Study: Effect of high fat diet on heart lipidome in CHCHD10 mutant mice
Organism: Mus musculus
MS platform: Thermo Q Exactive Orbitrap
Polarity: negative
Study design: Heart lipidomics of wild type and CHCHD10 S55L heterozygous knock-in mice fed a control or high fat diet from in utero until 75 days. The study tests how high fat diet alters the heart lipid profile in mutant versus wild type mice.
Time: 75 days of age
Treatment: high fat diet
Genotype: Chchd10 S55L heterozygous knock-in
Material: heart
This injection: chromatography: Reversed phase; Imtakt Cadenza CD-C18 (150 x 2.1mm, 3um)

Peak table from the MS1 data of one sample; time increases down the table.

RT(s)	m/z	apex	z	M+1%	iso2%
1097	1532.1049	4.9e5	1	91	84
1097	201.1467	4.3e5	-	-	-
1097	1335.1154	2.8e5	1	92	-
1097	215.0096	2.3e5	-	-	-
1097	201.3975	2.0e5	-	-	-
1097	805.1626	1.2e5	-	-	-
1098	765.5682	4.3e5	1	35	-
1098	777.5533	3.0e5	-	-	-
1098	1305.0828	2.7e5	-	-	-
1098	824.5807	2.2e5	-	-	-
1098	1278.0578	1.1e5	-	-	-
1100	1253.8091	2.3e5	-	-	-
1100	906.5607	2.0e5	-	-	-
1100	674.4568	1.9e5	-	-	-
1100	207.2572	1.6e5	-	-	-
1100	573.5259	9.2e4	-	-	-
1101	701.5133	2.9e5	-	-	-
1101	775.5211	1.3e5	-	-	-
1102	848.5660	2.9e5	-	-	-
1103	853.9324	5.3e5	1	65	-
1103	213.9014	5.2e5	-	-	-
1103	1385.1318	4.4e5	1	54	-
1103	820.5823	3.3e5	-	-	-
1103	1584.1350	3.2e5	-	-	-
1103	856.2401	2.2e5	-	-	-
1103	213.7761	2.0e5	-	-	-
1103	865.6160	1.8e5	-	-	-
1103	214.1524	6.1e4	-	-	-
1104	897.5978	3.3e5	-	-	-
1105	948.5950	3.2e5	-	-	-
1105	938.5533	3.0e5	-	-	-
1108	1521.1377	5.6e5	1	101	-
1108	1247.7981	2.5e5	-	-	-
1108	205.4101	2.1e5	-	-	-
1109	836.5457	5.1e5	-	-	-
1109	977.6237	4.7e5	-	-	-
1109	827.6290	4.6e5	-	-	-
1109	890.4661	3.3e5	-	-	-
1109	1540.0709	2.9e5	1	86	-
1110	874.5029	3.8e5	1	66	-
1110	888.5146	2.8e5	-	-	-
1110	327.2325	2.3e5	-	-	-
1110	283.2638	1.1e5	-	-	-
1111	1558.0877	4.3e5	1	97	-
1111	977.4719	3.3e5	-	-	-
1111	231.9311	1.2e5	-	-	-
1112	791.1127	6.1e5	1	60	-
1112	1516.0734	4.5e5	1	77	-
1113	920.4966	5.2e5	1	24	-
1116	202.5513	2.7e5	-	-	-
1117	1574.1365	6.0e5	1	107	-
1117	1590.1664	4.2e5	-	-	-
1117	853.6470	3.0e5	-	-	-
1118	960.5525	4.7e5	-	-	-
1118	207.7758	2.9e5	-	-	-
1118	830.9513	2.9e5	-	-	-
1118	1510.1200	2.7e5	-	-	-
1119	832.2271	3.7e5	-	-	-
1119	829.9844	3.6e5	-	-	-
1120	830.7215	5.0e5	2	130	-
1120	914.5574	4.4e5	1	82	-
1120	1591.1702	3.8e5	-	-	-
1120	1562.1437	2.7e5	-	-	-
1121	849.5909	5.3e5	-	-	-
1121	873.6009	2.1e5	-	-	-
1121	279.2323	1.0e5	-	-	-
1121	208.1520	1.0e5	-	-	-
1121	207.5274	8.5e4	-	-	-
1123	882.5609	3.7e5	-	-	-
1125	700.5281	5.3e5	1	39	-
1125	778.5362	5.1e5	1	65	-
1125	765.5308	2.1e5	-	-	-
1125	1278.8165	2.1e5	-	-	-
1125	971.6684	1.6e5	-	-	-
1126	920.5998	3.7e5	1	68	-
1126	800.5594	3.6e5	-	-	-
1126	215.0096	2.5e5	-	-	-
1126	763.5487	2.4e5	-	-	-
1126	688.5499	1.4e5	-	-	-
1126	1564.1511	1.4e5	-	-	-
1127	816.5178	4.6e5	1	57	-
1127	1502.1174	4.6e5	1	95	-
1127	1561.1393	3.9e5	-	-	-
1127	868.6059	3.4e5	1	68	-
1127	840.5742	2.3e5	-	-	-
1127	966.5677	2.1e5	-	-	-
1127	687.5430	1.7e5	-	-	-
1127	807.5860	1.7e5	-	-	-
1127	1540.0735	1.5e5	1	113	-
1127	249.9778	1.2e5	-	-	-
1128	814.5597	5.8e5	1	54	-
1128	922.5807	2.7e5	-	-	-
1128	1277.8123	2.6e5	-	-	-
1128	754.5416	2.0e5	1	60	-
1128	871.5804	1.9e5	-	-	-
1128	784.5141	1.8e5	-	-	-
1128	844.5665	1.0e5	-	-	-
1128	565.5107	9.9e4	-	-	-
1129	592.5277	2.3e5	-	-	-
1129	863.5639	1.8e5	-	-	-
1129	1466.9722	1.5e5	-	-	-
1131	780.5551	3.3e5	-	-	-
1131	1183.7217	3.0e5	1	75	-
1132	1542.0889	4.9e5	1	66	48
1132	850.5002	4.3e5	1	67	-
1132	953.4758	3.6e5	-	-	-
1132	1492.0750	1.7e5	-	-	-
1133	896.4976	5.5e5	1	44	-
1134	1526.1160	2.5e5	1	118	-
1134	303.2328	2.4e5	-	-	-
1134	1586.1489	1.2e5	-	-	-
1135	820.5888	5.1e5	-	-	-
1135	953.6226	4.1e5	1	61	-
1135	949.5999	3.0e5	-	-	-
1135	216.2168	2.4e5	-	-	-
1135	215.4680	1.1e5	-	-	-
1135	215.4636	8.2e4	-	-	-
1135	236.1052	8.2e4	-	-	-
1136	870.5770	3.7e5	-	-	-
1136	864.5156	3.3e5	-	-	-
1136	339.1995	3.2e5	-	-	-
1136	897.5964	3.2e5	-	-	-
1136	216.2114	1.6e5	-	-	-
1137	762.5410	3.9e5	-	-	-
1137	1540.1295	2.1e5	1	86	-
1139	1465.9699	5.2e5	-	-	-
1139	915.6000	4.1e5	1	51	-
1140	948.5942	4.1e5	-	-	-
1140	860.5452	3.8e5	-	-	-
1140	865.5222	1.9e5	-	-	-
1140	768.0868	1.8e5	-	-	-
1140	1366.9775	1.7e5	-	-	-
1140	802.6202	1.3e5	-	-	-
1140	779.6219	1.2e5	-	-	-
1140	760.5321	1.2e5	-	-	-
1140	690.0070	1.1e5	-	-	-
1141	861.5466	3.6e5	-	-	-
1141	871.5805	1.5e5	-	-	-
1141	214.1547	1.4e5	-	-	-
1141	887.5687	1.3e5	-	-	-
1141	326.1876	6.7e4	-	-	-
1142	772.5934	4.0e5	1	47	-
1142	771.5748	2.8e5	-	-	-
1142	828.5751	1.1e5	-	-	-
1142	695.9946	1.1e5	-	-	-
1143	848.5833	4.2e5	-	-	-
1143	773.5307	1.5e5	-	-	-
1143	821.6390	1.5e5	-	-	-
1143	922.5818	1.4e5	-	-	-
1143	852.5147	1.1e5	-	-	-
1144	858.5275	3.3e5	-	-	-
1144	1584.9360	2.7e5	1	109	-
1144	899.5830	2.5e5	-	-	-
1145	592.5291	1.8e5	-	-	-
1145	1566.9651	1.2e5	-	-	-
1147	770.5621	5.9e5	-	-	-
1147	872.4967	3.9e5	1	48	-
1147	756.5528	2.4e5	-	-	-
1147	878.5164	1.7e5	-	-	-
1147	930.6307	1.6e5	-	-	-
1147	885.5488	1.4e5	-	-	-
1148	805.5339	5.1e5	1	70	-
1148	1508.0652	4.7e5	1	76	-
1148	826.4984	3.7e5	1	66	-
1148	894.6216	1.9e5	-	-	-
1148	726.5469	1.4e5	-	-	-
1149	1265.9828	4.4e5	-	-	-
1149	840.5134	2.3e5	-	-	-
1149	864.5739	1.6e5	-	-	-
1149	890.4689	1.6e5	-	-	-
1149	279.2327	1.4e5	-	-	-
1150	929.6230	2.4e5	-	-	-
1150	235.8675	8.3e4	-	-	-
1150	235.8728	7.7e4	-	-	-
1151	1586.1512	4.0e5	1	90	61
1151	1562.1443	3.6e5	1	22	-
1151	1558.9194	2.3e5	1	113	-
1151	905.5048	1.7e5	-	-	-
1151	873.6709	1.5e5	-	-	-
1151	327.2329	7.3e4	-	-	-
1152	816.6323	5.9e5	-	-	-
1152	1567.0918	4.3e5	-	-	-
1152	742.0027	3.1e5	-	-	-
1152	813.5369	2.2e5	-	-	-
1152	1502.1040	1.8e5	-	-	-
1152	1549.0897	8.9e4	-	-	-
1152	283.2641	6.8e4	-	-	-
1153	1540.0714	4.5e5	1	109	-
1153	773.9853	2.7e5	-	-	-
1153	473.2829	2.1e5	-	-	-
1153	1260.7502	1.3e5	-	-	-
1153	210.3881	8.8e4	-	-	-
1153	210.3834	8.2e4	-	-	-
1155	712.5286	3.9e5	-	-	-
1155	1572.0752	2.9e5	1	88	-
1156	1560.1353	5.1e5	1	105	-
1156	818.5327	4.3e5	1	44	-
1156	840.5752	2.7e5	-	-	-
1156	961.4791	2.1e5	1	65	-
1156	961.6268	1.5e5	-	-	-
